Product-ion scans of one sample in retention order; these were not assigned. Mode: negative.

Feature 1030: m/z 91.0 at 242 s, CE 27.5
58.9  42, 70.9  64, 75.1  5, 89.0  33, 90.9  999

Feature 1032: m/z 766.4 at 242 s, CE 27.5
687.1  89, 687.8  56, 697.3  94, 707.3  176, 720.0  53, 721.5  80, 725.8  422, 730.4  91, 735.5  480, 736.3  240, 741.8  730, 744.3  86, 745.7  479, 746.5  217, 750.3  352, 751.6  999, 752.3  305, 756.3  544

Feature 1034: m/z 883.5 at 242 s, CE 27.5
461.2  11, 536.4  33, 542.4  26, 623.5  11, 632.5  46, 633.4  13, 673.4  33, 674.6  17, 708.4  39, 709.5  17, 734.5  22, 752.5  999, 753.5  394, 839.5  12, 862.2  12

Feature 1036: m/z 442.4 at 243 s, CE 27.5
128.0  392, 146.1  601, 194.2  81, 203.0  92, 269.2  146, 312.7  70, 313.3  394, 314.4  86, 352.1  175, 355.2  67, 380.4  68, 397.2  101, 398.2  240, 399.3  107, 401.0  76, 423.3  106, 424.2  999, 425.1  353

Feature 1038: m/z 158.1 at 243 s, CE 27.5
157.1  47, 158.2  999

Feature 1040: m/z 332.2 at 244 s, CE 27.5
120.0  34, 167.1  39, 203.0  10, 211.1  126, 212.0  19, 245.1  999, 246.1  77, 287.0  15, 313.2  40, 314.3  18

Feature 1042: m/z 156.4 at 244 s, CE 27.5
111.0  4, 113.0  2, 114.2  1, 123.1  1, 124.9  8, 127.1  1, 128.1  2, 138.1  2, 156.3  999

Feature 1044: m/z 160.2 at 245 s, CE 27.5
159.1  999, 160.2  158

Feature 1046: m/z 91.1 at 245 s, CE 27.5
59.0  41, 61.0  5, 70.9  81, 88.9  38, 91.0  999

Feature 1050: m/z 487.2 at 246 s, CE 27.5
168.1  19, 199.1  18, 318.2  32, 323.3  75, 324.2  27, 324.9  54, 378.6  27, 404.5  19, 407.9  71, 412.3  32, 414.5  92, 442.1  95, 443.3  80, 444.3  87, 452.5  25, 455.5  30, 469.4  999, 477.9  33

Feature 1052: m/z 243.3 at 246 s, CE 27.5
78.9  999, 198.2  14, 225.1  21

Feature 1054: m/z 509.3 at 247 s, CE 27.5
389.3  302, 390.4  82, 447.3  16, 473.2  119, 474.3  51, 491.2  999, 492.2  291

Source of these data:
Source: Rattus norvegicus
Mass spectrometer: Thermo Q Exactive Orbitrap
Preparation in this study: Brain hemisphere flash frozen in liquid nitrogen; reversed phase ACE Excel 2 C18-PFP column (100 x 2.1 mm, 2 um); Thermo Q Exactive Orbitrap, positive and negative modes.
Method: negative mode, reversed phase C18-PFP
Material: brain tissue
Sample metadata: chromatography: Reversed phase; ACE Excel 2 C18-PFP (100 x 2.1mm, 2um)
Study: Cocaine administration and withdrawal
Accession: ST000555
